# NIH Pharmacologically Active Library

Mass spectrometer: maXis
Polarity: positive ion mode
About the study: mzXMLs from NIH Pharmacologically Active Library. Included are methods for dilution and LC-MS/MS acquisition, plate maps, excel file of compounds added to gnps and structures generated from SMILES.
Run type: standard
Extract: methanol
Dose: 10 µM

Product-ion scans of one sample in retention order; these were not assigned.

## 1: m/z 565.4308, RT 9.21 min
[140.1488 = 100, 161.1295 = 73, 352.6753 = 86, 353.1763 = 75, 355.9872 = 86, 414.6980 = 98, 526.3893 = 79, 551.0609 = 75, 563.3812 = 75, 563.4230 = 75]

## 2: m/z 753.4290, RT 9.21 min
[94.0661 = 50, 288.1958 = 25, 685.4394 = 100, 686.4327 = 76, 686.6075 = 27, 709.3840 = 54, 710.3794 = 54, 711.3893 = 51, 712.3645 = 31, 712.4478 = 29]

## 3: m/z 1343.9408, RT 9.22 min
[495.2655 = 6, 551.3371 = 9, 607.3874 = 11, 608.4008 = 5, 663.4523 = 11, 664.4537 = 7, 665.4655 = 3, 685.4339 = 100, 686.4360 = 28, 687.4448 = 10]

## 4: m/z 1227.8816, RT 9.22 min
[158.9591 = 23, 444.8804 = 24, 565.4245 = 100, 566.4241 = 72, 567.4318 = 36, 569.3605 = 21, 685.4268 = 77, 686.4294 = 25, 686.4438 = 52, 701.4670 = 21]

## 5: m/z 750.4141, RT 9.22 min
[249.1798 = 29, 495.2704 = 35, 597.5561 = 31, 685.4408 = 96, 693.3434 = 31, 709.3793 = 100, 710.3710 = 30, 710.3899 = 41, 711.3927 = 50, 712.4139 = 29]

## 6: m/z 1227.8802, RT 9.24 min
[316.1822 = 15, 363.0290 = 13, 456.4404 = 15, 500.2063 = 14, 565.4249 = 100, 565.7773 = 13, 566.4233 = 34, 567.4194 = 34, 569.3940 = 29, 685.4414 = 58]

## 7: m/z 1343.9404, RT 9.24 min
[495.2716 = 7, 551.3305 = 7, 607.3845 = 4, 608.3920 = 6, 622.9100 = 3, 663.4515 = 12, 664.4697 = 5, 685.4348 = 100, 686.4379 = 39, 687.4407 = 8]

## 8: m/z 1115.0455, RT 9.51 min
[137.0209 = 21, 176.0184 = 22, 176.9703 = 23, 178.0867 = 21, 194.0351 = 100, 195.0336 = 15, 196.0321 = 37, 582.2664 = 21, 883.2354 = 16, 905.0649 = 17]

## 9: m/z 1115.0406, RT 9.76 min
[117.9894 = 27, 137.0580 = 29, 158.9640 = 19, 194.0318 = 100, 195.0264 = 20, 195.1042 = 23, 221.9962 = 29, 879.0278 = 25, 889.4738 = 21, 904.6029 = 20]

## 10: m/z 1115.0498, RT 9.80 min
[70.0923 = 19, 120.8625 = 18, 176.0268 = 14, 194.0048 = 18, 194.0354 = 100, 196.0333 = 68, 458.4021 = 14, 811.7562 = 14, 943.7782 = 14, 955.5754 = 21]

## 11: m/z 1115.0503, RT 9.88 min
[105.9657 = 17, 162.9816 = 15, 187.0683 = 16, 192.0195 = 16, 194.0330 = 100, 196.0330 = 55, 508.7668 = 21, 623.0935 = 17, 863.5715 = 15, 867.6647 = 18]

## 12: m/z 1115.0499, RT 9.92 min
[130.9733 = 24, 150.9912 = 34, 174.0038 = 29, 194.0352 = 100, 196.0309 = 39, 363.1536 = 32, 421.2404 = 24, 607.8848 = 22, 763.6110 = 24, 796.5175 = 27]
